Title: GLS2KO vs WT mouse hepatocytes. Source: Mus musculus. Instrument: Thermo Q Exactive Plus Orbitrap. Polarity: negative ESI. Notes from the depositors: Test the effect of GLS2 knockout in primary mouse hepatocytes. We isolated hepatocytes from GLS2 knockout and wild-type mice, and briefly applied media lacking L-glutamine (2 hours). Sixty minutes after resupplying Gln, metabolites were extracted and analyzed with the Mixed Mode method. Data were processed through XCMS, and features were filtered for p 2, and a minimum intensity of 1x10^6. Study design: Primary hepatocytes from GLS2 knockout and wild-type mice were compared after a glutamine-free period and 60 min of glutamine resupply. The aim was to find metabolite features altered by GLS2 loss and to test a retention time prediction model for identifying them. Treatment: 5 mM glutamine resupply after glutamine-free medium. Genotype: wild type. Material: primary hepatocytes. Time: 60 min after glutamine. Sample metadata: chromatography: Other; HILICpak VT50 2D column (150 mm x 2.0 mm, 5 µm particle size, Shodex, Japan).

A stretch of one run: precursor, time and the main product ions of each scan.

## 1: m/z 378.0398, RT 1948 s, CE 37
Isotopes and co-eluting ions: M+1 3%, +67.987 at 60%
m/z|int
102.0559|690
106.9413|592
112.9860|999
170.0439|684
174.0777|679
208.1296|647

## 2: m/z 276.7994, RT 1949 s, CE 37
m/z|int
71.6899|12
126.9052|999
276.7997|827

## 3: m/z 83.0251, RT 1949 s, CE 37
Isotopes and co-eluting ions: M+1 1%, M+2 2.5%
m/z|int
83.0253|999

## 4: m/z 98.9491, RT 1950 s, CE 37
m/z|int
71.2936|21
82.9542|49
98.9491|999

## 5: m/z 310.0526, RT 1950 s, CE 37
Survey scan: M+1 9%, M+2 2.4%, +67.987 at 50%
m/z|int
55.9350|413
86.9190|377
102.0561|999
170.0438|810
174.0769|948

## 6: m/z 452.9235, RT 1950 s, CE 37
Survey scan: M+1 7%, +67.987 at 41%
m/z|int
56.5276|116
56.9716|118
59.8104|114
70.5671|107
74.4206|104
78.2733|122
112.9856|999
185.2452|129
220.5871|126
244.5042|128

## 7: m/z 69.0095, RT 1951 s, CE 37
m/z|int
67.4879|122
69.0096|999

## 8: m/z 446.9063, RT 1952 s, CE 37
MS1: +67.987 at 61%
m/z|int
79.0751|76
146.9616|201
174.9564|999
242.9454|111
302.6945|93

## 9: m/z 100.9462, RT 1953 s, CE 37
m/z|int
50.0547|12
84.9512|26
95.9996|11
100.9461|999

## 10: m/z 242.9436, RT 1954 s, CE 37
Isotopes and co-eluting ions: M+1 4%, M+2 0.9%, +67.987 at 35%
m/z|int
118.9663|213
133.9484|29
146.9612|688
174.9563|999

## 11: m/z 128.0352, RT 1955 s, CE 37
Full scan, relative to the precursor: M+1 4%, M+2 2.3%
m/z|int
72.2856|167
80.4196|111
128.0356|999

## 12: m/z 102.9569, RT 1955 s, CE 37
m/z|int
59.0136|999
64.3101|444
67.2157|399
95.3113|448
101.0239|435

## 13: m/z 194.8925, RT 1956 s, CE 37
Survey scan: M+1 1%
m/z|int
126.9051|999
194.8923|35

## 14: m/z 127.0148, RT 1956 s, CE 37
m/z|int
126.9050|999

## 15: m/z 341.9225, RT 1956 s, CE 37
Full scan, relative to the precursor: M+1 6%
m/z|int
126.9049|999
140.0982|108
183.0301|101
297.0208|109

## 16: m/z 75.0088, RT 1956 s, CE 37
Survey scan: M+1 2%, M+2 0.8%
m/z|int
72.9931|59
75.0087|999

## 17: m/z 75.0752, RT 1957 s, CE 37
m/z|int
72.9930|999

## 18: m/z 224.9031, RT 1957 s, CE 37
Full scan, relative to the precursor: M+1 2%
m/z|int
126.9051|999
224.9032|42

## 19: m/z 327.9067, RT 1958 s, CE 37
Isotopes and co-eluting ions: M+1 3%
m/z|int
57.6764|62
69.8695|68
72.6261|67
95.9749|68
99.3849|54
126.9050|999
288.7309|66

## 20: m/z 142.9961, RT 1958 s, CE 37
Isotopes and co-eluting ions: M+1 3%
m/z|int
68.6215|46
71.2585|250
75.0087|999
105.7402|39

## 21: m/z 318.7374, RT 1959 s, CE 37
m/z|int
108.0932|18
126.9052|214
185.1730|18
255.2694|15
262.0517|16
277.0760|17
318.7383|999

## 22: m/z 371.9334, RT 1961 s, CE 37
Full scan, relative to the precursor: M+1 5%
m/z|int
65.1259|33
76.7646|41
83.6305|34
101.1472|37
126.9053|999
173.5787|45
260.0453|50
265.4739|42
275.6330|39

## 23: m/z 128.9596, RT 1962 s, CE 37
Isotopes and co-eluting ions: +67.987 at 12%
m/z|int
62.0563|999
62.6665|877
65.2750|958
72.6826|919
76.8303|848
78.8793|984
88.7362|952
94.6615|886

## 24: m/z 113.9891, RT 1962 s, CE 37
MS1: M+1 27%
m/z|int
59.8889|999
70.8870|961
93.1666|968
104.5238|929

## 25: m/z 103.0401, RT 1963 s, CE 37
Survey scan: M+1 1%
m/z|int
50.4346|742
59.0138|999
64.5103|583
72.6099|665
74.5345|620

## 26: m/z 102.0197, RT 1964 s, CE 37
m/z|int
52.7544|858
57.5666|908
81.6123|999
85.9448|931

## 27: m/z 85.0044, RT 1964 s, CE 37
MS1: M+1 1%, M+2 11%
m/z|int
81.7759|63
85.0043|999

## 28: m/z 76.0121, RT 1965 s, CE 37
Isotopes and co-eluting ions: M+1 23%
m/z|int
68.0886|104
72.4111|217
73.9966|119
76.0122|999

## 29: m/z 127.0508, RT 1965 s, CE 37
m/z|int
126.9052|999
127.0517|7

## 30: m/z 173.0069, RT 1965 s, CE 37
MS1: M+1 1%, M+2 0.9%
m/z|int
72.0329|37
75.0088|999
154.9476|360

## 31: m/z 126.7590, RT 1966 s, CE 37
m/z|int
126.9050|999

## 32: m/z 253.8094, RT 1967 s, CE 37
m/z|int
50.9354|53
63.0609|55
70.9736|382
126.9051|999
253.8107|372

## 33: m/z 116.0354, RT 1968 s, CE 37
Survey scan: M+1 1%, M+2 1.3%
m/z|int
52.6308|618
57.3423|566
72.5735|999
97.2827|593

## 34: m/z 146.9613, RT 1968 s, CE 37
m/z|int
51.5956|999
60.2315|736
77.4442|796

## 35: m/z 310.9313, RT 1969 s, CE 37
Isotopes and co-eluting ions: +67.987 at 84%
m/z|int
60.9598|46
83.0032|52
146.9615|277
174.9562|999
235.0999|59
242.9173|47

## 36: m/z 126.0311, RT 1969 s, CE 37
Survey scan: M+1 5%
m/z|int
51.4314|857
57.0951|908
95.1014|871
97.4257|889
126.0313|999

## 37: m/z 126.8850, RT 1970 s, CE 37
m/z|int
126.9052|999

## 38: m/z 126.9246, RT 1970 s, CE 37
m/z|int
126.9052|999

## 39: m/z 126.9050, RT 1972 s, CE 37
m/z|int
126.9051|999

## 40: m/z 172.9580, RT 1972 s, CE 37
m/z|int
75.0088|999
125.1370|20
127.9853|20
154.9476|406
172.9579|26

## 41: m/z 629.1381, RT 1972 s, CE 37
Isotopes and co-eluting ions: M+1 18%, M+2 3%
m/z|int
78.9591|861
96.9697|224
322.0454|999
341.8599|44
585.6586|49
614.3555|48

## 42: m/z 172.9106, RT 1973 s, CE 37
m/z|int
56.9957|19
57.9555|24
75.0088|999
128.1642|20
154.9479|384

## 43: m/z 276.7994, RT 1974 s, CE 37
m/z|int
126.9051|999
276.7996|830

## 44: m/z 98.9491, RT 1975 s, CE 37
m/z|int
71.6896|10
82.9542|43
98.9491|999

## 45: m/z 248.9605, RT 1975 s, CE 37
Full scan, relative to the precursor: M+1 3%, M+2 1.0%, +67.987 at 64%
m/z|int
58.0660|50
98.9492|554
99.8904|53
112.9858|999
126.9062|63
148.9452|61
159.8952|53
239.1089|51

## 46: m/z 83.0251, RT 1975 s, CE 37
m/z|int
50.8703|159
63.0793|145
66.3948|152
68.3280|162
83.0250|999

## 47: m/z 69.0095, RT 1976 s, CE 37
m/z|int
51.5050|170
54.7005|191
69.0094|999

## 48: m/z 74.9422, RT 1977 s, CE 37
m/z|int
72.9931|999

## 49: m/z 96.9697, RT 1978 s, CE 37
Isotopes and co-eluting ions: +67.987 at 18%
m/z|int
60.6115|81
69.8515|85
69.8580|81
73.5650|79
78.9592|999
89.7809|80

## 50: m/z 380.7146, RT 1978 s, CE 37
m/z|int
70.9837|22
70.9872|92
126.9051|999
209.1623|13
380.7151|95

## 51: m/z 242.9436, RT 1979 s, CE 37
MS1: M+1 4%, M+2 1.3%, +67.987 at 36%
m/z|int
96.9187|26
102.0562|29
103.0605|25
118.9665|146
146.9613|598
174.9563|999
219.8464|28

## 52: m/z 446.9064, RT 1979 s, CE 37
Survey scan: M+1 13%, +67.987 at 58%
m/z|int
85.8717|107
133.1240|103
146.9615|232
174.9565|999
242.9454|126
264.0717|113
313.6772|125
330.7191|121

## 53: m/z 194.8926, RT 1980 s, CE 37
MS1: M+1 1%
m/z|int
72.2869|10
126.9051|999
194.8928|26

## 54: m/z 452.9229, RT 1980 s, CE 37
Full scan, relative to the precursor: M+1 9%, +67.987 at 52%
m/z|int
89.1245|125
112.9860|999
199.0674|128
248.9620|183
347.3057|159

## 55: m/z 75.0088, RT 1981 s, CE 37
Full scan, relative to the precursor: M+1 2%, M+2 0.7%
m/z|int
72.9931|62
75.0088|999

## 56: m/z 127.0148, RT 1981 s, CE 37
m/z|int
126.9051|999
127.0515|5

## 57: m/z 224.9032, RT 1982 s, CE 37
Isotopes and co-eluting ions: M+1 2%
m/z|int
126.9051|999
224.9037|40

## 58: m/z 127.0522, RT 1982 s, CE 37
m/z|int
126.9051|999
127.0473|5

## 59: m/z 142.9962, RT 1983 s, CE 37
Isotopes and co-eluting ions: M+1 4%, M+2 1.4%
m/z|int
75.0088|999
81.9398|49
103.9874|51

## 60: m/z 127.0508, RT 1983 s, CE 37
m/z|int
126.9051|999
127.0495|6

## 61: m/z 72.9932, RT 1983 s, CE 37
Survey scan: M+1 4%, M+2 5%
m/z|int
72.9932|999

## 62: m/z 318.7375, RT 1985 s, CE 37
m/z|int
51.1182|20
79.3798|19
105.8266|20
126.9051|343
134.6350|22
168.0787|18
184.5267|17
318.7379|999

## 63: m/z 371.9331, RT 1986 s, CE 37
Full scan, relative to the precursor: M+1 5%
m/z|int
51.8107|31
58.5670|28
64.3861|33
80.0151|34
126.9051|999
270.3684|35
341.8011|36

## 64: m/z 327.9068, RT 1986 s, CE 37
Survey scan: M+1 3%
m/z|int
107.5904|75
126.9050|999
194.1689|76
203.0179|67
209.5411|71
211.3136|73
237.4950|77
254.6876|102

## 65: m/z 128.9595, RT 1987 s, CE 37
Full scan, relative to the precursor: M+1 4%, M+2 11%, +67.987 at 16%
m/z|int
65.0307|485
71.5809|419
72.3727|999

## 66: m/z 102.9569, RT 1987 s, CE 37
m/z|int
55.1976|599
59.0136|999
83.2515|675
88.8499|668
91.0537|649

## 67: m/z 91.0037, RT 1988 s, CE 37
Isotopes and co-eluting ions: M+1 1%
m/z|int
72.9598|999

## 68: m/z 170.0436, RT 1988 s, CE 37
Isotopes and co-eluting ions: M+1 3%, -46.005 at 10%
m/z|int
51.7140|43
57.0730|43
62.2157|47
67.2456|43
75.4288|51
97.6187|50
102.0561|999
107.7110|57
121.7732|52

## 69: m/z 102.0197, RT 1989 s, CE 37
m/z|int
53.2024|842
80.6835|999

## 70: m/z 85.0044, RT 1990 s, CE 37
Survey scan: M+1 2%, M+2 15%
m/z|int
54.5319|66
54.5728|72
59.7554|66
64.7100|71
72.6149|67
76.7463|62
82.8341|65
85.0043|999

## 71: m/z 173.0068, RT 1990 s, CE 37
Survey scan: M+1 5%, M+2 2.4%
m/z|int
75.0089|999
154.9476|441
155.2724|20

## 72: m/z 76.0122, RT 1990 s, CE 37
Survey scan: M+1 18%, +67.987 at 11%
m/z|int
57.7504|87
63.7097|92
72.0312|124
72.6048|111
72.6087|101
76.0123|999

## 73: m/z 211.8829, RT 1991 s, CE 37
m/z|int
52.0859|38
68.0800|42
69.5781|39
87.6827|42
88.3703|50
101.4038|44
126.9051|999

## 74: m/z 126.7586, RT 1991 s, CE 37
m/z|int
70.9944|999

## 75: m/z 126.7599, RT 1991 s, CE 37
m/z|int
126.9052|999

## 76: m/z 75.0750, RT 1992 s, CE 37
m/z|int
70.9735|319
72.9931|999

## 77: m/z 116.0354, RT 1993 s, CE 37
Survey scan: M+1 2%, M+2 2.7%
m/z|int
86.9058|596
89.0146|999
104.9698|502
116.0344|508

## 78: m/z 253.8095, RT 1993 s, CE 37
m/z|int
78.9696|58
126.9052|999
146.8770|68
253.8092|644

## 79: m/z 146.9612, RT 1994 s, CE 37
m/z|int
53.9214|924
59.0555|957
67.9587|926
73.0186|920
73.9547|948
75.9453|918
82.9163|986
106.8448|898
110.1166|941
117.8961|892
126.8296|955
133.8691|885
140.0015|999
140.0118|919

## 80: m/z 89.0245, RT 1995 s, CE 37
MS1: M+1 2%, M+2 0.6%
m/z|int
59.4609|72
59.8739|86
72.4271|170
79.4754|76
89.0246|999

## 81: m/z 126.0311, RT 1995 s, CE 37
m/z|int
59.0193|801
59.2139|859
73.1058|999
100.5996|793
126.0315|987

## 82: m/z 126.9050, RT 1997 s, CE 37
m/z|int
126.9052|999

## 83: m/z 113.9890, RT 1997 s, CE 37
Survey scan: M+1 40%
m/z|int
51.0724|898
52.4130|979
70.0149|920
81.2456|989
107.4350|999

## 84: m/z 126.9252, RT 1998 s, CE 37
m/z|int
126.9051|999

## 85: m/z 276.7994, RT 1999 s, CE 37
m/z|int
126.9051|999
276.7996|940

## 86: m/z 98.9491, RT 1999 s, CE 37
m/z|int
73.9779|5
82.9542|54
95.9413|7
98.9491|999

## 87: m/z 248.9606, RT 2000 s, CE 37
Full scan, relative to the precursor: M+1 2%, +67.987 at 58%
m/z|int
80.0332|60
98.9492|464
112.9858|999
126.9048|75
130.8501|72
227.8907|65
232.7383|64

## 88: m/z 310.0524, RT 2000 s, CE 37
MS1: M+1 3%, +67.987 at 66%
m/z|int
54.0572|251
102.0559|658
128.0885|260
134.8478|279
170.0434|662
174.0789|999
259.2600|300
270.8362|257

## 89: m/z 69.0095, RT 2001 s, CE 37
m/z|int
52.3888|171
55.0777|204
57.1536|165
66.9803|183
69.0095|999

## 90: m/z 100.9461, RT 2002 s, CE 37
m/z|int
50.2239|16
62.3739|15
64.8181|19
64.9811|15
72.4141|31
84.9511|26
100.9459|999

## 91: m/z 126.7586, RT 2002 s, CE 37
m/z|int
126.9051|999
127.0496|5
